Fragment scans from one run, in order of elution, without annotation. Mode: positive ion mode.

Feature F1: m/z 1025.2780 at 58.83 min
{"peaks": {"355.1956": 0.26,"506.1908": 0.23,"681.6814": 0.36,"688.5350": 0.29,"689.5904": 0.33,"696.7769": 0.27,"727.1576": 0.56,"747.3524": 0.26,"785.3669": 0.25,"800.0492": 0.27,"821.6393": 0.40,"946.0265": 0.26,"963.7405": 0.25,"965.9448": 0.36,"990.7583": 0.35,"1002.6348": 0.26,"1007.0542": 1.00,"1007.9550": 0.26}}

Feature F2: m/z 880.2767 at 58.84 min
{"peaks": {"149.0440": 0.01,"163.0596": 0.05,"181.0705": 0.01,"223.0625": 0.04,"225.0436": 0.02,"237.0781": 1.00,"238.0786": 0.26,"239.0746": 0.22,"281.0497": 0.01,"299.0604": 0.01,"311.0967": 0.07,"312.0971": 0.02,"313.0939": 0.02}}

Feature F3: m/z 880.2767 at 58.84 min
{"peaks": {"207.0313": 0.01,"237.0688": 0.13,"238.0659": 0.05,"239.0755": 0.04,"311.1155": 0.02,"607.2304": 0.01,"608.2448": 0.01,"609.2321": 0.05,"830.4836": 0.15,"831.2876": 1.00,"832.0095": 0.04}}

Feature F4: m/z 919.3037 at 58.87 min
{"peaks": {"575.4629": 0.19,"635.3665": 0.22,"712.2406": 0.23,"734.7596": 0.16,"757.6503": 0.45,"786.6593": 0.45,"788.5022": 0.17,"831.9453": 0.44,"834.7416": 1.00,"837.7408": 0.19,"841.8337": 0.17,"842.6499": 0.15,"853.5674": 0.21,"857.8242": 0.36,"861.8064": 0.33,"883.7482": 0.25,"901.0222": 0.17,"901.8220": 0.40}}

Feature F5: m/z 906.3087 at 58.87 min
{"peaks": {"237.0631": 0.08,"267.0739": 0.06,"281.0628": 0.07,"340.9794": 0.13,"355.1617": 0.32,"429.0440": 0.57,"504.4823": 0.07,"506.3176": 0.07,"607.2238": 0.07,"727.1440": 0.23,"785.7657": 0.08,"821.6973": 0.08,"829.1967": 1.00,"845.7565": 0.12,"847.7175": 0.07,"857.4114": 0.07,"887.9827": 0.14,"888.8070": 0.15}}

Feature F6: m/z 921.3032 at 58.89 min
{"peaks": {"453.3642": 0.18,"552.1183": 0.19,"592.4249": 0.14,"598.3813": 0.17,"655.6789": 0.29,"657.2880": 0.27,"688.7493": 0.18,"785.6769": 0.90,"791.5161": 0.37,"799.6820": 0.16,"810.7177": 1.00,"811.6981": 0.51,"813.5396": 0.28,"836.7036": 0.68,"861.5569": 0.40,"885.9564": 0.23,"903.7588": 0.72,"904.5308": 0.35}}

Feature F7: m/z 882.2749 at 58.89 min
{"peaks": {"149.0441": 0.01,"163.0598": 0.05,"165.0554": 0.02,"221.0830": 0.01,"223.0625": 0.08,"224.0627": 0.03,"225.0581": 0.04,"226.0466": 0.01,"237.0782": 1.00,"238.0786": 0.42,"239.0747": 0.56,"240.0757": 0.10,"241.0721": 0.03,"299.0616": 0.01,"301.0567": 0.01,"311.0968": 0.04,"312.0970": 0.02,"313.0949": 0.03}}

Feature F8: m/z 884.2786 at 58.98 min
{"peaks": {"98.1370": 0.16,"104.1070": 0.05,"163.0597": 0.05,"223.0635": 0.04,"225.0571": 0.03,"237.0779": 1.00,"238.0784": 0.62,"239.0743": 0.93,"240.0754": 0.32,"241.0714": 0.14,"305.9789": 0.43,"311.0965": 0.04,"313.0944": 0.08,"314.0952": 0.03,"315.0916": 0.04,"797.4968": 0.05,"869.2167": 0.04}}

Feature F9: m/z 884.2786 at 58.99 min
{"peaks": {"237.0461": 0.06,"238.0807": 0.04,"239.0464": 0.07,"240.0408": 0.03,"241.0666": 0.02,"305.9868": 0.01,"611.2519": 0.02,"612.2721": 0.01,"613.3142": 0.02,"833.6016": 0.03,"835.2104": 1.00,"835.9011": 0.04}}

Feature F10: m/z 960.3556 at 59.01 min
{"peaks": {"616.7804": 0.23,"681.4065": 0.23,"756.8389": 0.65,"784.7340": 0.37,"790.2684": 0.25,"792.5656": 0.22,"799.8003": 0.25,"811.5745": 0.41,"813.1312": 0.20,"824.6476": 0.38,"858.7271": 0.19,"879.8762": 0.22,"897.9170": 0.23,"899.8994": 0.19,"901.9708": 0.20,"941.9005": 1.00,"942.7783": 0.90,"943.8558": 0.77}}

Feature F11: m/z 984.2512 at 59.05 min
{"peaks": {"266.9968": 0.32,"281.0546": 0.32,"283.0324": 0.28,"341.0509": 0.61,"341.9771": 0.26,"355.0441": 1.00,"356.1320": 0.81,"357.0768": 0.59,"371.1614": 0.78,"372.0911": 0.37,"373.0703": 0.56,"429.0657": 0.72,"430.1030": 0.36,"431.1600": 0.32,"445.0187": 0.87,"446.1820": 0.44,"447.1333": 0.80,"521.1665": 0.25}}

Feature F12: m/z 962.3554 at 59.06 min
{"peaks": {"293.2636": 0.38,"475.0629": 0.32,"711.1953": 0.34,"758.7660": 0.36,"793.7837": 0.47,"801.0637": 0.35,"810.7432": 0.49,"824.7109": 0.38,"865.8708": 0.54,"871.3558": 0.51,"902.7030": 0.39,"903.5427": 0.63,"926.9160": 0.51,"927.8621": 0.43,"930.6451": 0.39,"944.0760": 0.53,"944.8635": 1.00,"945.9808": 0.33}}

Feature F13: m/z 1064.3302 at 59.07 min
{"peaks": {"385.3231": 0.20,"755.6667": 0.22,"839.7346": 0.27,"873.9188": 0.28,"919.8254": 0.20,"946.9456": 0.42,"951.9570": 0.23,"976.9408": 0.24,"980.5852": 0.21,"985.0587": 0.26,"986.9913": 0.20,"992.8662": 0.20,"1005.8243": 0.37,"1008.0419": 0.23,"1019.9869": 0.23,"1023.6553": 0.22,"1047.0134": 0.32,"1047.9980": 1.00}}

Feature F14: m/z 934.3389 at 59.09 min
{"peaks": {"306.0451": 0.28,"308.0369": 0.17,"401.3446": 0.32,"632.5811": 0.18,"652.6185": 0.20,"675.5085": 0.37,"773.7644": 0.28,"816.1014": 0.19,"824.6501": 0.20,"834.9033": 0.21,"837.8678": 0.19,"840.4884": 0.22,"847.6947": 0.21,"850.6721": 0.28,"874.6696": 0.35,"875.7074": 0.63,"899.6866": 0.98,"917.6310": 1.00}}

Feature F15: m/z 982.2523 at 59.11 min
{"peaks": {"249.0585": 0.05,"250.9836": 0.06,"264.9968": 0.07,"266.9838": 0.22,"281.0025": 0.54,"297.0190": 0.09,"325.0158": 0.07,"341.0186": 0.47,"355.1004": 0.79,"356.0428": 0.07,"371.1145": 0.82,"415.1670": 0.09,"428.2014": 0.05,"429.1171": 0.57,"445.1531": 1.00,"503.1585": 0.08,"519.2384": 0.23,"593.2158": 0.04}}

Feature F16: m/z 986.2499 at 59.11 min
{"peaks": {"253.1154": 0.63,"281.1034": 0.83,"283.0878": 0.88,"341.0436": 0.42,"342.0297": 0.58,"343.0567": 0.83,"355.2161": 0.53,"356.0566": 0.65,"357.1471": 0.92,"371.0853": 1.00,"373.1542": 0.79,"375.2534": 0.44,"431.1469": 0.83,"432.1653": 0.42,"445.0436": 0.41,"446.1381": 0.82,"447.2150": 0.76,"448.2502": 0.71}}

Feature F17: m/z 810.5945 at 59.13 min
{"peaks": {"183.9884": 0.04,"605.5514": 0.01,"627.5853": 0.19,"669.6337": 0.02,"750.9255": 0.10,"751.5563": 1.00,"752.4247": 0.03,"792.7722": 0.01}}

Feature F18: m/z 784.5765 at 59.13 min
{"peaks": {"183.9976": 0.48,"579.6324": 0.01,"580.6530": 0.01,"601.5758": 0.07,"602.5359": 0.15,"644.6520": 0.03,"725.5581": 0.46,"726.5264": 1.00,"727.1976": 0.04,"767.6532": 0.14}}

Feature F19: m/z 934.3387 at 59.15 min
{"peaks": {"305.9295": 0.28,"489.1539": 0.08,"674.7184": 0.14,"727.2473": 0.11,"728.2208": 0.10,"756.6975": 0.11,"774.8750": 0.10,"784.5293": 0.09,"814.7401": 0.08,"832.7484": 0.18,"839.6543": 0.16,"849.7252": 0.15,"874.4846": 0.31,"888.8475": 0.11,"898.6638": 0.29,"915.9893": 0.42,"916.6390": 1.00,"917.5790": 0.14}}

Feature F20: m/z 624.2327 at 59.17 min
{"peaks": {"147.0648": 0.03,"149.0441": 0.51,"167.0546": 0.11,"207.0314": 0.07,"209.0105": 0.05,"221.0832": 1.00,"225.0417": 0.84,"227.0208": 0.04,"239.0937": 0.53,"281.0498": 0.25,"285.0086": 0.02,"295.1017": 0.40,"299.0604": 0.33,"313.1123": 0.07,"341.0154": 0.02,"355.0680": 0.08,"359.0273": 0.04,"369.1201": 0.14}}

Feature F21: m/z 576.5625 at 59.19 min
{"peaks": {"95.0852": 0.01,"252.2674": 0.13,"264.2675": 1.00,"282.2780": 0.20,"312.3248": 0.02,"558.5585": 0.02,"576.5674": 0.01}}

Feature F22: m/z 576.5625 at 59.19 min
{"peaks": {"247.1812": 0.01,"252.2038": 0.02,"264.2166": 0.96,"264.8389": 0.05,"282.2343": 0.09,"312.2823": 0.05,"546.5878": 0.18,"558.5740": 1.00,"559.5099": 0.03}}

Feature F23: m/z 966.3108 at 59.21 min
{"peaks": {"281.2698": 0.17,"311.3170": 1.00,"312.2632": 0.50,"355.0731": 0.45,"429.0517": 0.28,"503.2547": 0.27,"504.2225": 0.16,"602.0789": 0.18,"630.4946": 0.25,"784.7557": 0.67,"806.6600": 0.19,"826.8132": 0.24,"889.5922": 0.22,"906.7091": 0.54,"908.6129": 0.61,"947.9344": 0.56,"948.8981": 0.61,"949.8385": 0.28}}

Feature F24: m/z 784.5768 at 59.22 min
{"peaks": {"183.9871": 0.02,"579.5900": 0.02,"601.5541": 0.16,"642.6550": 0.02,"643.6405": 0.10,"724.8977": 0.14,"725.5706": 1.00,"726.3759": 0.04,"766.5864": 0.02}}

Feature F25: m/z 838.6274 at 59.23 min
{"peaks": {"183.9892": 1.00,"524.3573": 0.02,"651.6404": 0.02,"652.6243": 0.04,"653.5890": 0.81,"654.5756": 0.11,"655.6493": 0.04,"697.6676": 0.02,"715.5342": 0.02,"756.6151": 0.10,"761.6060": 0.05,"777.6597": 0.08,"778.5848": 0.72,"779.6124": 0.28,"780.6202": 0.12,"791.5950": 0.09,"819.5831": 0.02,"820.6582": 0.03}}

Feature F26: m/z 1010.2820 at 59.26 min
{"peaks": {"267.1327": 0.13,"281.0720": 0.32,"341.1216": 0.27,"355.2051": 1.00,"371.2130": 0.40,"415.1804": 0.17,"429.2340": 0.51,"433.3359": 0.37,"434.3824": 0.73,"435.2553": 0.22,"445.1227": 0.99,"491.3403": 0.13,"503.2820": 0.21,"519.2689": 0.36,"520.8632": 0.13,"749.7140": 0.12,"830.3646": 0.13,"992.8350": 0.24}}

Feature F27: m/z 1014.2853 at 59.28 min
{"peaks": {"282.1496": 0.38,"283.0482": 0.34,"342.1707": 0.26,"355.3500": 0.37,"356.2056": 0.30,"357.1784": 0.55,"371.3814": 0.35,"373.1202": 0.26,"374.1646": 0.35,"449.2355": 0.46,"504.2961": 0.26,"784.7416": 0.42,"810.6426": 0.92,"811.6732": 0.37,"953.8590": 0.54,"965.3583": 0.33,"996.2125": 1.00,"997.1091": 0.30}}

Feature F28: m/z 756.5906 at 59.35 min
{"peaks": {"292.3249": 0.01,"339.2875": 0.01,"364.3105": 0.23,"365.3340": 0.09,"367.3653": 0.22,"390.3011": 0.73,"390.9919": 0.04,"392.3230": 0.27,"393.3492": 0.12,"418.3466": 0.06,"551.5674": 0.01,"573.5493": 0.13,"615.6305": 0.14,"697.5161": 1.00,"698.4951": 0.02,"712.5677": 0.02,"713.6206": 0.01,"738.6475": 0.20}}

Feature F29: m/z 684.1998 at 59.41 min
{"peaks": {"149.0442": 0.31,"167.0549": 0.06,"221.0834": 0.36,"223.0625": 0.06,"225.0419": 0.31,"239.0939": 0.17,"266.9978": 0.03,"281.0500": 0.12,"285.0085": 0.21,"299.0605": 0.15,"341.0166": 0.61,"355.0686": 0.59,"359.0273": 1.00,"400.9833": 0.12,"415.0353": 0.03,"418.9937": 0.06,"429.0872": 0.34,"475.0018": 0.07}}

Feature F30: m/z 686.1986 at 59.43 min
{"peaks": {"149.0443": 0.98,"167.0547": 0.21,"221.0834": 0.64,"223.0792": 0.19,"225.0420": 0.65,"227.0379": 0.22,"239.0939": 0.27,"285.0085": 0.50,"287.0058": 0.29,"299.0604": 0.25,"341.0164": 0.51,"342.0173": 0.28,"343.0147": 0.63,"355.0684": 0.27,"357.0664": 0.22,"359.0273": 0.86,"360.0279": 0.49,"361.0249": 1.00}}

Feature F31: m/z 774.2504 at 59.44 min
{"peaks": {"184.0259": 1.00,"185.0004": 0.07,"206.9965": 0.06,"237.0580": 0.70,"311.0771": 0.08,"355.0788": 0.08,"371.0870": 0.07,"385.1764": 0.06,"429.1819": 0.07,"445.1112": 0.05,"459.2075": 0.04,"632.6151": 0.09,"633.5973": 0.07,"650.6517": 0.27,"667.2205": 0.04,"731.4880": 0.36,"755.6230": 0.15,"756.7340": 0.09}}

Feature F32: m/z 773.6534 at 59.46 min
{"peaks": {"183.9828": 1.00,"185.0167": 0.02,"630.7532": 0.01,"631.6515": 0.03,"632.6154": 0.26,"633.5060": 0.01,"649.5326": 0.02,"650.6535": 0.01,"713.8258": 0.02,"714.5278": 0.02,"730.5995": 0.02,"731.5107": 0.05,"755.6075": 0.21,"756.7136": 0.01}}

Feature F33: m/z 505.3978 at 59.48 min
{"peaks": {"281.0120": 0.36,"282.1411": 0.17,"282.9929": 0.53,"343.0235": 0.08,"416.3845": 0.08,"417.1651": 0.24,"431.3247": 0.07,"445.3296": 0.21,"446.4617": 0.09,"447.3379": 0.18,"459.3741": 0.13,"460.3452": 0.34,"463.4065": 0.08,"469.4838": 0.09,"487.3958": 1.00,"488.3146": 0.22,"489.1713": 0.23,"496.8489": 0.13}}

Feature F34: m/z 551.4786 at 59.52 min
{"peaks": {"185.0961": 0.01,"197.0555": 0.02,"211.0647": 0.03,"239.1462": 0.02,"267.1959": 1.00,"495.3058": 0.12,"533.5210": 0.02}}

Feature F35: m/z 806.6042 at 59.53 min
{"peaks": {"184.0233": 0.17,"361.2601": 0.13,"386.3181": 0.05,"387.3025": 0.34,"390.3018": 0.13,"392.3152": 0.37,"415.3304": 0.17,"417.3997": 0.06,"418.3507": 0.08,"420.3402": 1.00,"421.3277": 0.13,"422.3347": 0.06,"446.3594": 0.69,"665.6721": 0.70,"747.6067": 0.10,"762.6177": 0.19,"763.6160": 0.09,"788.6989": 0.34}}

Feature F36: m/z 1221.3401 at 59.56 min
{"peaks": {"266.9482": 0.05,"342.0821": 0.05,"355.0752": 0.13,"373.3205": 0.18,"429.1457": 0.13,"446.3883": 0.25,"503.1819": 0.16,"504.2151": 0.06,"890.0017": 0.24,"1167.6921": 0.27,"1170.7520": 0.09,"1187.2114": 1.00}}

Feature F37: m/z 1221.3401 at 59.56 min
{"peaks": {"281.1413": 0.39,"327.0326": 0.24,"355.0452": 0.17,"356.0202": 0.16,"429.1474": 0.58,"430.1952": 0.13,"503.1481": 0.19,"504.0778": 0.21,"651.4023": 0.07,"848.6808": 0.10,"887.6770": 0.07,"894.7736": 0.30,"948.0059": 0.11,"959.1855": 0.12,"1012.9867": 0.04,"1170.3356": 0.14,"1185.7310": 0.30,"1186.4609": 1.00}}

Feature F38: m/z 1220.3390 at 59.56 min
{"peaks": {"267.0060": 0.06,"326.9753": 0.05,"341.0460": 0.04,"355.1364": 0.10,"371.1453": 0.07,"429.1166": 0.33,"445.1920": 0.07,"503.2194": 0.23,"650.7583": 0.06,"814.9569": 0.05,"1074.6704": 0.05,"1075.4613": 0.06,"1088.7124": 0.07,"1116.1072": 0.06,"1160.3844": 0.06,"1169.1915": 0.08,"1184.2451": 0.17,"1185.2981": 1.00}}

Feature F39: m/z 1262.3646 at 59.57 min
{"peaks": {"495.6661": 0.52,"575.8656": 0.03,"684.8813": 0.10,"751.3357": 0.07,"769.5017": 1.00,"936.7764": 0.19,"1087.5656": 0.04,"1245.0135": 0.20,"1245.7767": 0.15,"1246.7614": 0.06}}

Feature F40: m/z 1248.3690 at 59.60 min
{"peaks": {"281.0536": 0.57,"282.0202": 0.36,"325.1781": 0.33,"341.0038": 0.54,"355.1410": 0.62,"371.0896": 0.34,"372.3907": 0.16,"429.1072": 0.94,"430.1447": 0.66,"446.1808": 0.20,"503.2192": 1.00,"504.1364": 0.40,"520.0996": 0.15,"577.3566": 0.20,"948.2281": 0.14,"1184.5865": 0.28,"1185.4839": 0.14,"1186.3629": 0.61}}

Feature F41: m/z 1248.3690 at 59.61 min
{"peaks": {"264.9880": 0.04,"266.8315": 0.04,"281.0214": 0.18,"324.8958": 0.14,"326.8642": 0.05,"340.9979": 0.35,"355.0590": 0.56,"371.2105": 0.10,"371.9256": 0.03,"429.1406": 1.00,"445.1034": 0.21,"503.1533": 0.30,"650.5295": 0.04,"757.5524": 0.03,"1169.2980": 0.05,"1184.2181": 0.12,"1185.2671": 0.45,"1230.2250": 0.07}}

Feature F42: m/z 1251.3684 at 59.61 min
{"peaks": {"326.7934": 0.50,"328.0209": 0.29,"341.0920": 0.48,"342.2044": 0.26,"343.2590": 0.34,"355.1734": 0.56,"356.3055": 0.56,"357.1523": 0.18,"371.2194": 0.27,"372.1865": 0.44,"374.1681": 0.20,"429.2040": 0.21,"430.2359": 0.58,"431.1615": 0.47,"432.3584": 0.21,"503.9183": 0.23,"505.2227": 0.33,"1188.3158": 1.00}}

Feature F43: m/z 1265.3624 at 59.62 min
{"peaks": {"282.7360": 0.10,"495.3698": 0.11,"496.4546": 0.49,"644.8329": 0.07,"752.4988": 0.07,"769.5901": 1.00,"770.4852": 0.47,"803.1296": 0.13,"827.7087": 0.02,"900.3529": 0.08,"979.8644": 0.12,"1203.1167": 0.13,"1238.3987": 0.07,"1247.1476": 0.12}}

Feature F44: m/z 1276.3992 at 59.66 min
{"peaks": {"782.4729": 0.15,"783.5304": 0.18,"823.5294": 0.29,"824.6332": 0.19,"838.8882": 0.20,"862.8005": 0.25,"868.9673": 0.15,"938.8427": 0.39,"968.7468": 0.27,"969.8477": 1.00,"970.9299": 0.22,"1031.7982": 0.18,"1134.2253": 0.35,"1197.4403": 0.16,"1211.3989": 0.31,"1216.3230": 0.24,"1259.3502": 0.62,"1260.1038": 0.35}}

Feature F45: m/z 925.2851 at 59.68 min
{"peaks": {"267.0125": 0.24,"341.1837": 0.35,"343.0626": 0.53,"355.0410": 0.36,"356.2087": 0.28,"357.1158": 0.29,"372.1586": 0.27,"373.1583": 0.47,"374.2700": 0.25,"430.2102": 0.36,"431.1530": 0.49,"432.1327": 0.26,"445.1926": 0.42,"447.0273": 1.00,"448.0897": 0.35,"785.7430": 0.27,"865.7974": 0.29,"907.4797": 0.55}}

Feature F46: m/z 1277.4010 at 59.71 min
{"peaks": {"785.3691": 0.41,"852.8427": 0.29,"912.7006": 0.31,"943.9454": 0.19,"956.7821": 0.28,"966.4011": 0.23,"967.9794": 0.51,"987.8350": 0.57,"993.2053": 0.40,"1028.1450": 0.23,"1032.7881": 0.26,"1130.1367": 0.35,"1158.3845": 0.23,"1219.7535": 1.00,"1220.7911": 0.23,"1249.3884": 0.60,"1261.4052": 0.58,"1262.0652": 0.64}}

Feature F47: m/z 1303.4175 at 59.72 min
{"peaks": {"503.1879": 0.22,"758.0430": 0.52,"775.4808": 0.51,"809.3365": 0.15,"824.7228": 0.53,"853.7725": 0.27,"860.8152": 0.90,"877.5616": 0.23,"996.7485": 0.67,"1058.0896": 0.37,"1094.3217": 1.00,"1099.1161": 0.22,"1174.8328": 0.52,"1242.4076": 0.23,"1245.2811": 0.50,"1246.5955": 0.23,"1273.3391": 0.29,"1286.0153": 0.83}}

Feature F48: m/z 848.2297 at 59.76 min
{"peaks": {"205.0073": 0.02,"207.0496": 0.08,"237.0616": 1.00,"266.9982": 0.03,"281.0455": 0.01,"311.0999": 0.14,"341.0345": 0.05,"355.0475": 0.12,"371.0893": 0.13,"385.1022": 0.05,"429.0768": 0.10,"445.1022": 0.11,"459.1099": 0.06,"503.2221": 0.02,"533.2203": 0.05,"707.6406": 0.05,"788.6396": 0.03,"789.7057": 0.02}}

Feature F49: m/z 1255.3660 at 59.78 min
{"peaks": {"342.9882": 0.28,"357.0486": 0.44,"360.1005": 0.25,"373.2514": 0.45,"377.3608": 0.45,"430.1582": 0.42,"431.2792": 0.41,"432.1224": 0.78,"434.2415": 0.24,"448.1283": 0.29,"685.8877": 0.29,"801.5686": 0.27,"1081.2350": 0.46,"1092.8145": 0.24,"1108.8246": 0.29,"1192.2477": 1.00,"1223.4026": 0.43,"1237.3107": 0.27}}

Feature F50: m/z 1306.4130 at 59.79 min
{"peaks": {"627.6922": 0.45,"631.3652": 0.50,"652.7753": 0.97,"728.9635": 0.52,"781.6182": 0.47,"803.2786": 0.80,"810.7905": 0.45,"825.2927": 1.00,"903.4792": 0.44,"981.2429": 0.39,"998.2981": 0.77,"1000.0735": 0.49,"1014.8792": 0.67,"1022.6566": 0.54,"1067.9194": 0.55,"1108.9094": 0.66,"1276.3892": 0.78,"1290.5072": 0.80}}

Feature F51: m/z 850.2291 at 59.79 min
{"peaks": {"163.0595": 0.02,"184.0722": 0.02,"223.0625": 0.03,"237.0782": 1.00,"238.0786": 0.26,"239.0747": 0.22,"299.0604": 0.01,"311.0969": 0.05,"312.0972": 0.02,"313.0941": 0.02,"355.0685": 0.03,"356.0690": 0.01,"357.0664": 0.02}}

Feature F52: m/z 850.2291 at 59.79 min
{"peaks": {"207.0217": 0.09,"237.0630": 1.00,"238.0797": 0.33,"239.0784": 0.29,"311.1188": 0.11,"312.1097": 0.06,"313.0979": 0.06,"355.0618": 0.08,"357.0742": 0.06,"371.1126": 0.09,"372.1046": 0.06,"373.1347": 0.06,"429.2026": 0.06,"431.1410": 0.06,"445.1839": 0.07,"446.1677": 0.05,"447.1418": 0.08,"708.6902": 0.06}}

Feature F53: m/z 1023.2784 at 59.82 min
{"peaks": {"326.1193": 0.18,"402.3004": 0.16,"615.5290": 0.35,"652.1635": 0.20,"663.4213": 0.18,"684.5428": 0.15,"697.6290": 0.17,"728.7754": 0.16,"738.4585": 0.18,"741.7826": 0.19,"860.9257": 0.23,"863.5887": 0.29,"887.9099": 0.59,"909.8917": 0.34,"912.6327": 0.44,"948.8879": 0.22,"1004.6719": 0.33,"1005.8854": 1.00}}

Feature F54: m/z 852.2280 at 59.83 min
{"peaks": {"163.0591": 0.02,"184.0725": 0.04,"223.0625": 0.03,"224.0616": 0.01,"237.0781": 1.00,"238.0785": 0.44,"239.0746": 0.60,"240.0763": 0.10,"241.0715": 0.03,"311.0975": 0.03,"312.0974": 0.03,"313.0948": 0.03,"355.0685": 0.02,"356.0641": 0.01,"357.0676": 0.04,"358.0657": 0.01}}

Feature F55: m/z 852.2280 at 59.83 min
{"peaks": {"207.0358": 0.09,"237.0445": 1.00,"238.0375": 0.48,"239.0294": 0.80,"240.0148": 0.19,"311.0961": 0.11,"312.0885": 0.09,"313.0688": 0.12,"356.0724": 0.07,"357.1018": 0.13,"373.1066": 0.12,"387.1588": 0.07,"431.0956": 0.06,"447.1440": 0.11,"449.1167": 0.06,"461.1966": 0.07,"792.6428": 0.10,"793.5928": 0.08}}

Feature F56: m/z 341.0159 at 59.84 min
{"peaks": {"91.0571": 0.04,"309.9619": 0.01,"324.9854": 1.00,"341.0164": 0.73}}

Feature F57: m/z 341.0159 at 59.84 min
{"peaks": {"73.0685": 0.03,"95.0586": 0.02,"171.0106": 0.02,"209.0830": 0.03,"253.2196": 0.02,"267.1575": 0.07,"277.1147": 0.02,"280.2718": 0.02,"281.2085": 0.09,"283.1251": 0.05,"285.1319": 0.05,"295.1372": 0.02,"299.2290": 0.03,"304.2015": 0.03,"322.2925": 0.13,"323.2345": 0.13,"324.9089": 1.00,"326.0275": 0.07}}

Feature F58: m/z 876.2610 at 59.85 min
{"peaks": {"237.0100": 0.18,"311.1150": 0.12,"355.1081": 0.07,"371.1332": 0.10,"429.1269": 0.09,"503.2443": 0.10,"734.6781": 1.00,"735.7245": 0.36,"756.5760": 0.12,"757.4304": 0.07,"791.6173": 0.06,"799.3229": 0.11,"815.6299": 0.17,"816.5563": 0.20,"817.6606": 0.16,"818.7955": 0.07,"857.6854": 0.14,"858.6139": 0.21}}

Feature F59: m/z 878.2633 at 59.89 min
{"peaks": {"206.9424": 0.02,"237.0126": 0.19,"281.0963": 0.02,"311.1152": 0.10,"355.1230": 0.04,"371.1149": 0.02,"385.1020": 0.01,"445.1764": 0.02,"533.2379": 0.02,"607.1606": 0.05,"736.6171": 0.03,"791.4441": 0.03,"796.7225": 0.02,"801.0472": 0.02,"817.7148": 0.02,"818.7100": 0.02,"829.1954": 1.00,"860.2927": 0.03}}

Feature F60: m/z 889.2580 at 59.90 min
{"peaks": {"605.3928": 0.15,"638.1559": 0.12,"682.4373": 0.18,"703.6665": 0.22,"704.6851": 0.18,"743.8678": 0.13,"801.6338": 0.15,"802.6505": 0.24,"804.5663": 0.25,"807.7429": 0.19,"825.7406": 0.13,"828.8080": 0.40,"829.6333": 1.00,"830.7136": 0.32,"843.6897": 0.14,"844.8549": 0.13,"870.7930": 0.26,"871.7242": 0.22}}

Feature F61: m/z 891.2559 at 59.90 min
{"peaks": {"183.9726": 1.00,"705.7875": 0.16,"706.7974": 0.08,"761.9099": 0.08,"771.8999": 0.10,"785.7209": 0.17,"803.6434": 0.15,"806.5980": 0.11,"808.7982": 0.12,"809.7987": 0.14,"827.9658": 0.23,"830.6705": 0.13,"831.6781": 0.32,"832.7305": 0.25,"833.7683": 0.96,"841.7695": 0.10,"872.6920": 0.16,"873.6283": 0.33}}

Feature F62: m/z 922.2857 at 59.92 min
{"peaks": {"306.2028": 0.15,"311.2982": 0.19,"312.2744": 0.16,"355.0613": 0.28,"371.1752": 0.26,"429.1279": 0.23,"445.1777": 0.23,"519.2047": 0.13,"743.2196": 0.14,"782.6981": 0.22,"786.7310": 0.22,"810.7777": 0.33,"811.7290": 0.48,"820.5864": 0.13,"837.6956": 1.00,"862.7816": 0.26,"904.0420": 0.39,"904.8040": 0.21}}

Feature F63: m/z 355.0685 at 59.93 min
{"peaks": {"103.0545": 0.71,"104.0290": 0.04,"175.0541": 0.51,"176.0427": 0.05,"255.0924": 0.02,"266.9629": 1.00,"267.7166": 0.02,"268.9449": 0.02,"284.9411": 0.08,"299.1634": 0.01,"336.3270": 0.04,"337.2215": 0.25,"338.2931": 0.05,"339.0782": 0.07}}

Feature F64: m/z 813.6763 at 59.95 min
{"peaks": {"184.0349": 1.00,"185.0601": 0.09,"186.1113": 0.02,"208.0406": 0.02,"606.6945": 0.02,"627.8312": 0.04,"628.6323": 0.43,"629.5928": 0.04,"630.6710": 0.03,"650.7890": 0.02,"651.7385": 0.11,"672.6819": 0.02,"726.6216": 0.02,"752.5797": 0.03,"753.6115": 0.25,"754.6293": 0.17,"795.2762": 0.05,"795.9132": 0.12}}

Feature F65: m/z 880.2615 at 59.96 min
{"peaks": {"161.8038": 0.02,"163.0591": 0.04,"184.0724": 0.17,"223.0609": 0.03,"237.0781": 1.00,"238.0792": 0.24,"239.0744": 0.20,"311.0967": 0.14,"312.0998": 0.04,"313.0936": 0.05,"333.0006": 0.02,"465.2395": 0.04,"509.1979": 0.03,"521.6373": 0.02,"597.9406": 0.03,"762.5759": 0.03,"793.4707": 0.16,"800.4772": 0.02}}

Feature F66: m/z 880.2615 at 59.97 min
{"peaks": {"236.9969": 0.13,"238.0427": 0.03,"238.9823": 0.05,"311.0672": 0.06,"312.0214": 0.02,"313.0653": 0.02,"609.2290": 0.04,"793.4907": 0.16,"794.5778": 0.03,"795.6641": 0.06,"803.3484": 0.04,"819.7441": 0.02,"820.6110": 0.04,"821.6663": 0.08,"822.7523": 0.05,"831.1833": 1.00,"861.7649": 0.03,"862.7491": 0.05}}

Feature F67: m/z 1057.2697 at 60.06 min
{"peaks": {"267.0049": 0.22,"281.0891": 0.44,"283.0344": 0.18,"325.0109": 0.16,"341.0670": 0.64,"342.0485": 0.29,"355.0588": 1.00,"356.0659": 0.32,"357.1354": 0.58,"371.1443": 0.85,"372.0538": 0.47,"373.0569": 0.29,"429.1437": 0.42,"430.2234": 0.30,"431.1359": 0.29,"445.1464": 0.77,"446.1440": 0.35,"447.1050": 0.56}}

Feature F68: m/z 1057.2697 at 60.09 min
{"peaks": {"266.9770": 0.43,"268.0124": 0.21,"281.0529": 0.42,"282.0431": 0.15,"341.0437": 0.47,"342.0925": 0.30,"355.0148": 0.88,"356.0358": 0.56,"371.0593": 1.00,"372.1055": 0.53,"429.1066": 0.46,"430.1692": 0.45,"445.1096": 0.69,"446.1022": 0.49,"503.1976": 0.19,"519.1707": 0.18,"520.1395": 0.15,"1039.0587": 0.20}}

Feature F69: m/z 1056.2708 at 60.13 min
{"peaks": {"248.9625": 0.04,"250.9782": 0.10,"266.9806": 0.28,"280.9883": 0.37,"325.0455": 0.17,"341.0629": 0.46,"355.0052": 1.00,"355.9802": 0.04,"371.0884": 0.76,"415.0591": 0.04,"429.1011": 0.50,"445.0937": 0.77,"503.1212": 0.21,"519.1106": 0.13,"593.1364": 0.05,"1038.0366": 0.07,"1039.0349": 0.05,"1056.2831": 0.06}}

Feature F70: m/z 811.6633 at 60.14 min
{"peaks": {"184.0325": 0.55,"605.6505": 0.01,"627.6329": 0.15,"628.6270": 0.15,"670.7416": 0.01,"751.5929": 1.00,"752.5938": 0.87,"753.5619": 0.03,"793.7123": 0.13}}

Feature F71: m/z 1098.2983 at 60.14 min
{"peaks": {"450.1874": 0.72,"703.6190": 0.47,"723.6622": 0.59,"794.6609": 0.62,"807.8147": 0.51,"810.7517": 0.88,"818.8132": 0.46,"841.7183": 0.47,"903.5873": 0.48,"1012.0336": 0.78,"1014.3040": 0.58,"1027.5656": 0.51,"1038.2866": 1.00,"1040.4459": 0.49,"1054.9047": 0.51,"1070.4574": 0.50,"1081.1709": 0.71,"1082.0248": 0.98}}

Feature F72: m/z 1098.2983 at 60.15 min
{"peaks": {"280.8904": 0.31,"432.3543": 0.39,"445.4076": 0.32,"486.4817": 0.34,"520.6180": 0.31,"668.8835": 0.33,"811.1017": 0.64,"870.0608": 0.32,"928.3014": 0.40,"958.7468": 0.32,"1017.7429": 0.72,"1037.8998": 0.58,"1038.8268": 0.95,"1042.7313": 0.32,"1047.8225": 0.45,"1063.0485": 0.34,"1080.1576": 0.39,"1081.0758": 1.00}}

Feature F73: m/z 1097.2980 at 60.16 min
{"peaks": {"429.0381": 0.39,"446.3541": 0.33,"490.0690": 0.35,"501.2353": 0.40,"622.7601": 0.32,"744.9404": 0.34,"780.5024": 0.40,"784.6403": 0.34,"825.8076": 0.43,"887.7817": 0.37,"888.6616": 0.36,"1009.8983": 0.44,"1012.5975": 0.42,"1037.0142": 0.38,"1038.2048": 0.59,"1065.4204": 0.67,"1078.8143": 1.00,"1079.8647": 0.93}}

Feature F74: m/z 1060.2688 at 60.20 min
{"peaks": {"266.9473": 0.55,"343.0172": 0.53,"355.1260": 0.71,"356.0630": 0.77,"357.1065": 0.68,"358.1124": 0.35,"371.0877": 0.60,"372.1564": 1.00,"373.0745": 0.49,"429.0883": 0.46,"430.0219": 0.40,"431.0696": 0.83,"432.0673": 0.54,"433.3090": 0.41,"445.1268": 0.49,"446.0828": 0.47,"447.0899": 0.43,"448.1068": 0.39}}

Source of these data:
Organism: Mus musculus
Instrument: LTQ Orbitrap Velos Pro
Sample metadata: time: 2 days; method: lipidomics LC-MS/MS positive mode, LTQ Orbitrap Velos Pro; material: lung
Title: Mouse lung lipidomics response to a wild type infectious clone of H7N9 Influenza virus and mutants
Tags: omics, lipidomics, H7N9
